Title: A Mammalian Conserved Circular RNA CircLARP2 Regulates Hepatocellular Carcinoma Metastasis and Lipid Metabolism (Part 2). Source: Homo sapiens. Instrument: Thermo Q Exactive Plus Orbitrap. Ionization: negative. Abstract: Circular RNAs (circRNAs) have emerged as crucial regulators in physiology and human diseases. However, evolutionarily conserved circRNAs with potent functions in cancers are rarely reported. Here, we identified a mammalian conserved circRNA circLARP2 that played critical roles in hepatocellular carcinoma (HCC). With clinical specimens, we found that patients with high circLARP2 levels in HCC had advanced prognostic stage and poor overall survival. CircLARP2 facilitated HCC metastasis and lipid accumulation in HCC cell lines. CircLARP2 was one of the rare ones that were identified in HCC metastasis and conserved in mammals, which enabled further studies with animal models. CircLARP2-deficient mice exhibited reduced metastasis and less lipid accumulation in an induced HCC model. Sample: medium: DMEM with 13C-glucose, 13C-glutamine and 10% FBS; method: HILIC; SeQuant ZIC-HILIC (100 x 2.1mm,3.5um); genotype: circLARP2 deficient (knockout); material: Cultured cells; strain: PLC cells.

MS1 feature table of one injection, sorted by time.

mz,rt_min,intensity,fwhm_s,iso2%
183.049,13.62,4.2e5,16,-
871.584,13.62,4.0e5,8,-
123.902,13.62,3.5e5,32,-
798.945,13.62,3.3e5,7,-
201.941,13.62,3.2e5,14,-
879.611,13.62,2.9e5,8,-
208.899,13.62,2.6e5,17,-
730.958,13.62,2.2e5,5,-
971.598,13.62,2.0e5,8,-
202.900,13.62,1.6e5,12,-
179.038,13.63,7.6e5,12,-
963.571,13.63,5.0e5,12,-
249.041,13.63,3.6e5,11,-
961.564,13.63,3.4e5,8,-
882.621,13.63,2.3e5,6,-
129.976,13.64,5.8e5,10,-
868.575,13.64,3.8e5,8,101
914.577,13.64,2.3e5,3,-
843.562,13.64,2.1e5,6,-
339.200,13.64,1.8e5,5,-
881.618,13.64,1.7e5,6,-
199.044,13.64,1.4e5,9,-
860.618,13.64,1.4e5,7,80
239.096,13.64,8.3e5,12,-
874.594,13.64,8.0e5,6,101
863.557,13.64,7.7e5,8,-
966.581,13.64,6.8e5,12,92
878.607,13.64,6.6e5,7,-
265.148,13.64,6.1e5,15,-
872.587,13.64,5.8e5,8,-
958.554,13.64,5.7e5,8,-
873.590,13.64,5.5e5,8,-
957.551,13.64,5.3e5,12,-
602.931,13.64,5.0e5,7,-
391.288,13.64,4.5e5,41,-
835.535,13.64,4.5e5,6,-
534.944,13.64,4.5e5,6,-
849.582,13.64,3.9e5,7,-
763.572,13.64,3.7e5,8,-
117.928,13.64,3.6e5,12,-
761.565,13.64,3.4e5,7,-
866.933,13.64,3.4e5,6,-
760.562,13.64,3.3e5,6,-
765.579,13.64,3.1e5,7,-
753.538,13.64,3.1e5,7,-
102.938,13.64,3.1e5,12,-
398.968,13.64,3.1e5,4,-
309.174,13.64,2.9e5,10,-
198.931,13.64,2.6e5,11,-
759.558,13.64,2.6e5,8,-
934.920,13.64,2.4e5,3,-
750.528,13.64,2.4e5,6,-
325.184,13.64,2.3e5,11,-
840.551,13.64,2.2e5,7,67
211.028,13.64,2.0e5,10,-
757.552,13.64,2.0e5,4,-
311.169,13.64,1.9e5,8,-
135.971,13.64,1.6e5,10,-
873.550,13.64,1.6e5,5,-
114.934,13.64,1.6e5,10,-
858.612,13.64,1.4e5,7,-
333.938,13.65,2.7e5,9,-
334.906,13.65,1.5e5,8,-
850.584,13.65,5.7e5,8,63
844.564,13.65,3.5e5,5,-
767.585,13.65,2.6e5,4,-
854.597,13.65,2.2e5,6,-
762.569,13.66,3.7e5,7,-
972.602,13.66,1.7e5,8,-
929.539,13.66,1.6e5,2,-
724.873,13.66,9.0e5,6,-
838.544,13.66,6.5e5,8,-
848.578,13.66,5.8e5,8,-
867.571,13.66,5.7e5,6,-
846.571,13.66,4.9e5,8,-
670.919,13.66,4.7e5,4,-
970.595,13.66,3.8e5,8,-
969.591,13.66,3.6e5,8,-
959.558,13.66,3.6e5,8,-
738.906,13.66,3.5e5,5,-
932.548,13.66,3.5e5,6,-
880.614,13.66,3.4e5,6,-
764.575,13.66,2.8e5,8,-
806.894,13.66,2.3e5,4,-
265.951,13.66,2.2e5,8,-
766.582,13.66,2.2e5,6,-
466.956,13.66,2.2e5,6,-
853.595,13.66,1.9e5,3,-
646.857,13.66,1.8e5,6,-
402.894,13.66,1.8e5,8,-
469.913,13.66,1.5e5,7,-
401.925,13.66,1.5e5,8,-
751.531,13.66,1.5e5,6,-
424.928,13.66,1.4e5,6,-
181.976,13.67,2.2e5,8,-
856.605,13.67,1.6e5,5,-
931.544,13.67,1.3e5,10,-
792.861,13.67,4.9e5,6,-
755.545,13.67,1.9e5,8,-
748.520,13.67,1.5e5,5,-
758.555,13.68,2.1e5,6,-
197.963,13.68,1.5e5,8,-
752.535,13.68,1.5e5,10,-
105.046,13.68,1.9e5,17,-
589.901,13.69,4.0e5,7,-
578.869,13.69,3.5e5,6,-
657.889,13.69,2.6e5,6,-
308.916,13.69,2.6e5,7,-
747.518,13.69,2.3e5,6,-
934.556,13.69,2.2e5,6,-
281.248,13.69,2.2e5,25,-
754.541,13.69,1.8e5,6,-
769.592,13.69,1.6e5,8,-
860.848,13.69,2.2e5,6,-
714.844,13.69,1.4e5,6,-
442.894,13.70,4.0e5,6,-
510.881,13.70,3.5e5,7,-
126.031,13.70,2.5e5,6,-
386.940,13.70,2.1e5,6,-
113.981,13.70,1.8e5,11,-
330.885,13.70,1.7e5,7,-
356.940,13.70,1.7e5,7,-
330.981,13.70,1.5e5,8,-
590.902,13.70,1.8e5,6,-
104.954,13.71,1.8e5,7,-
444.891,13.71,1.5e5,6,-
468.896,13.71,9.2e5,5,-
238.932,13.71,8.1e5,7,-
604.872,13.71,7.9e5,5,-
306.919,13.71,7.8e5,7,-
332.922,13.71,6.2e5,4,-
400.909,13.71,6.2e5,4,8
171.947,13.71,5.3e5,3,-
672.859,13.71,5.2e5,5,-
385.939,13.71,4.7e5,7,-
201.994,13.71,4.7e5,3,-
102.957,13.71,4.5e5,9,-
264.934,13.71,4.0e5,4,-
374.906,13.71,4.0e5,8,-
740.847,13.71,3.1e5,4,-
339.948,13.71,3.1e5,2,-
808.835,13.71,2.1e5,4,-
134.047,13.71,2.1e5,14,-
362.948,13.71,2.0e5,4,-
203.973,13.71,2.0e5,3,-
218.952,13.71,1.9e5,3,-
376.927,13.71,1.7e5,2,-
288.953,13.71,1.6e5,6,-
174.962,13.71,1.6e5,4,-
285.940,13.71,1.4e5,2,-
170.944,13.72,2.1e5,7,-
240.929,13.73,2.5e5,7,-
182.921,13.73,2.0e5,3,-
157.012,13.73,1.4e5,3,-
634.891,13.74,2.4e5,2,-
430.928,13.74,8.3e5,2,-
532.866,13.74,6.7e5,2,-
600.854,13.74,5.7e5,2,-
498.916,13.74,5.4e5,2,-
566.903,13.74,5.2e5,2,-
190.888,13.74,4.1e5,11,-
180.923,13.74,3.5e5,3,-
668.841,13.74,3.1e5,2,-
187.889,13.74,2.8e5,6,-
534.861,13.74,2.5e5,2,-
388.859,13.74,2.3e5,2,-
184.890,13.74,2.2e5,9,-
176.843,13.74,2.1e5,3,-
284.924,13.74,1.9e5,2,-
352.912,13.74,1.8e5,1,-
602.849,13.74,1.8e5,1,-
351.904,13.74,1.7e5,2,-
612.896,13.74,1.6e5,1,-
216.937,13.74,1.6e5,2,-
466.873,13.75,4.1e5,2,-
148.949,13.75,3.3e5,2,-
476.921,13.75,3.0e5,2,-
386.862,13.75,2.7e5,2,-
318.875,13.75,2.6e5,2,-
646.846,13.75,2.5e5,1,-
544.909,13.75,2.2e5,1,-
150.947,13.75,1.8e5,2,-
320.871,13.75,1.7e5,2,-
161.885,13.75,1.6e5,20,-
714.834,13.75,1.6e5,1,-
648.842,13.75,1.5e5,1,-
544.822,13.75,8.1e5,2,-
510.871,13.75,8.1e5,2,55
374.896,13.75,7.4e5,2,-
546.817,13.75,6.5e5,2,-
408.934,13.75,5.8e5,2,33
155.979,13.75,5.6e5,2,-
115.989,13.75,5.3e5,2,-
578.859,13.75,4.8e5,1,46
196.922,13.75,4.5e5,3,-
612.809,13.75,3.9e5,2,-
182.900,13.75,3.0e5,3,-
412.865,13.75,2.9e5,2,-
282.899,13.75,2.9e5,2,-
188.888,13.75,2.4e5,5,-
332.896,13.75,2.1e5,2,-
548.814,13.75,2.0e5,1,-
680.797,13.75,1.9e5,2,-
694.748,13.75,1.6e5,1,-
222.878,13.75,1.6e5,5,-
464.852,13.75,1.6e5,1,-
556.865,13.75,1.5e5,2,-
189.929,13.75,1.5e5,1,-
344.877,13.75,1.5e5,2,-
682.793,13.75,1.4e5,2,-
258.980,13.75,1.4e5,2,-
446.877,13.75,1.4e5,2,-
476.834,13.76,8.6e5,2,-
478.830,13.76,6.3e5,2,-
262.919,13.76,5.9e5,2,-
244.909,13.76,5.2e5,2,-
614.805,13.76,3.8e5,2,-
145.919,13.76,3.4e5,3,-
462.855,13.76,3.4e5,3,-
214.911,13.76,2.9e5,2,-
408.847,13.76,2.9e5,2,-
216.914,13.76,2.8e5,3,-
264.915,13.76,2.8e5,2,-
106.926,13.76,2.6e5,2,-
514.892,13.76,2.6e5,2,-
626.761,13.76,2.3e5,2,-
410.842,13.76,2.3e5,2,-
660.799,13.76,2.2e5,3,-
480.825,13.76,2.2e5,1,-
175.968,13.76,2.1e5,2,-
530.843,13.76,2.0e5,2,-
320.961,13.76,1.7e5,1,-
692.752,13.76,1.7e5,1,-
576.836,13.76,1.7e5,2,-
510.843,13.76,1.6e5,2,-
186.888,13.76,1.6e5,3,-
422.886,13.76,1.5e5,2,-
298.877,13.76,1.4e5,4,-
150.916,13.76,4.1e5,3,-
560.886,13.76,1.6e5,2,-
424.911,13.77,7.1e5,2,-
330.872,13.77,7.0e5,3,-
310.902,13.77,5.0e5,2,-
354.911,13.77,4.6e5,2,-
150.934,13.77,3.9e5,3,-
676.775,13.77,3.9e5,2,-
674.780,13.77,3.6e5,2,-
309.905,13.77,3.4e5,2,-
492.899,13.77,3.4e5,2,-
402.917,13.77,3.3e5,2,-
356.907,13.77,3.1e5,2,-
397.889,13.77,2.9e5,1,-
115.929,13.77,2.5e5,3,-
246.904,13.77,2.5e5,2,-
250.864,13.77,2.5e5,3,-
490.786,13.77,2.4e5,2,-
261.914,13.77,2.4e5,3,-
309.174,13.77,2.3e5,4,-
508.848,13.77,2.2e5,3,-
640.830,13.77,2.0e5,2,-
152.880,13.77,1.9e5,3,-
596.832,13.77,1.8e5,2,-
662.823,13.77,1.8e5,2,-
740.744,13.77,1.8e5,3,-
742.768,13.77,1.7e5,1,-
490.875,13.77,1.7e5,1,-
504.854,13.77,8.7e5,2,83
284.886,13.77,7.9e5,3,-
606.792,13.77,6.8e5,2,76
193.926,13.77,6.0e5,3,-
149.937,13.77,5.1e5,3,-
572.842,13.77,4.8e5,2,-
554.869,13.77,4.5e5,2,-
206.874,13.77,4.4e5,3,-
594.836,13.77,4.3e5,2,-
592.813,13.77,4.3e5,3,-
542.797,13.77,4.2e5,2,-
394.867,13.77,4.2e5,3,-
296.870,13.77,3.6e5,3,-
574.839,13.77,3.3e5,3,-
610.785,13.77,3.2e5,2,-
208.870,13.77,3.0e5,3,-
303.912,13.77,2.9e5,2,-
298.865,13.77,2.8e5,3,-
150.884,13.77,2.5e5,2,-
544.795,13.77,2.4e5,2,-
672.756,13.77,2.2e5,3,-
286.882,13.77,2.2e5,2,-
724.795,13.77,2.1e5,5,-
526.821,13.77,2.0e5,3,-
622.857,13.77,2.0e5,2,-
476.807,13.77,1.9e5,3,-
594.809,13.77,1.9e5,2,-
804.738,13.77,1.8e5,3,-
678.772,13.77,1.8e5,2,-
330.831,13.77,1.7e5,3,-
488.790,13.77,1.7e5,1,-
246.936,13.77,1.7e5,7,-
624.765,13.77,1.7e5,2,-
642.826,13.77,1.7e5,3,-
252.860,13.77,1.6e5,2,-
638.807,13.77,1.6e5,2,-
314.861,13.77,1.5e5,4,-
163.913,13.77,1.5e5,9,-
756.719,13.77,1.4e5,1,-
262.900,13.77,1.4e5,2,-
726.791,13.77,1.4e5,3,-
136.894,13.77,8.7e5,3,-
474.809,13.77,4.0e5,2,-
736.751,13.77,3.3e5,3,-
316.850,13.77,3.1e5,5,-
147.921,13.77,3.0e5,3,-
318.847,13.77,2.5e5,3,-
312.865,13.77,2.1e5,3,-
236.885,13.77,1.9e5,3,-
164.969,13.77,1.7e5,4,-
280.874,13.77,1.4e5,2,-
139.908,13.77,1.4e5,3,-
203.060,13.78,9.1e5,3,-
656.807,13.78,7.7e5,4,46
456.837,13.78,7.5e5,2,-
280.892,13.78,7.5e5,3,-
278.877,13.78,6.7e5,3,-
234.887,13.78,4.6e5,3,-
568.822,13.78,4.4e5,2,-
327.877,13.78,4.0e5,2,-
279.894,13.78,4.0e5,2,-
132.982,13.78,3.9e5,5,-
670.758,13.78,3.8e5,2,-
654.784,13.78,3.8e5,3,-
636.810,13.78,3.4e5,2,-
337.862,13.78,2.7e5,3,-
604.794,13.78,2.7e5,3,-
738.747,13.78,2.4e5,3,-
332.826,13.78,2.2e5,3,-
474.835,13.78,2.0e5,7,-
606.766,13.78,1.6e5,1,-
312.903,13.78,1.5e5,4,-
674.752,13.78,1.5e5,2,-
189.889,13.78,1.5e5,8,-
171.956,13.78,1.4e5,3,-
325.184,13.78,1.3e5,5,-
718.778,13.78,7.6e5,3,56
130.966,13.78,6.0e5,3,-
600.776,13.78,5.7e5,2,78
376.894,13.78,4.6e5,4,-
548.853,13.78,3.4e5,2,-
616.840,13.78,3.4e5,2,-
786.767,13.78,2.9e5,3,-
138.890,13.78,2.5e5,8,-
218.982,13.78,2.5e5,6,-
182.946,13.78,2.3e5,3,-
193.001,13.78,1.9e5,2,-
183.898,13.78,1.8e5,2,-
467.820,13.78,1.7e5,3,-
510.804,13.78,1.6e5,4,-
444.812,13.78,1.4e5,3,-
700.805,13.79,8.5e5,2,-
524.825,13.79,5.2e5,3,-
175.951,13.79,5.2e5,3,-
586.796,13.79,5.1e5,2,-
780.748,13.79,4.8e5,2,-
312.857,13.79,4.6e5,7,-
449.847,13.79,4.2e5,3,-
668.763,13.79,3.9e5,3,-
586.821,13.79,3.8e5,3,-
179.903,13.79,3.7e5,5,-
768.793,13.79,3.3e5,2,-
712.761,13.79,3.2e5,2,-
313.855,13.79,3.1e5,2,-
848.736,13.79,2.7e5,2,-
706.822,13.79,2.7e5,4,-
518.833,13.79,2.3e5,3,-
257.919,13.79,2.3e5,6,-
341.856,13.79,2.2e5,2,-
128.881,13.79,2.1e5,7,-
305.909,13.79,2.0e5,2,-
782.745,13.79,1.9e5,2,-
722.771,13.79,1.9e5,3,-
536.806,13.79,1.8e5,3,-
892.734,13.79,1.7e5,2,-
910.706,13.79,1.6e5,2,-
442.816,13.79,1.6e5,3,-
133.018,13.79,1.6e5,3,-
137.910,13.79,1.5e5,3,-
640.764,13.79,1.5e5,2,-
140.887,13.79,1.5e5,6,-
850.733,13.79,1.4e5,2,-
220.891,13.79,1.4e5,2,-
648.792,13.79,1.3e5,2,-
762.775,13.79,4.0e5,2,-
314.853,13.79,3.5e5,6,-
275.899,13.79,1.5e5,2,-
704.798,13.79,1.4e5,3,-
177.952,13.79,1.4e5,3,-
830.764,13.80,3.0e5,2,-
456.862,13.80,3.0e5,7,-
129.879,13.80,1.8e5,4,-
294.885,13.80,7.0e5,6,-
135.913,13.80,5.0e5,3,-
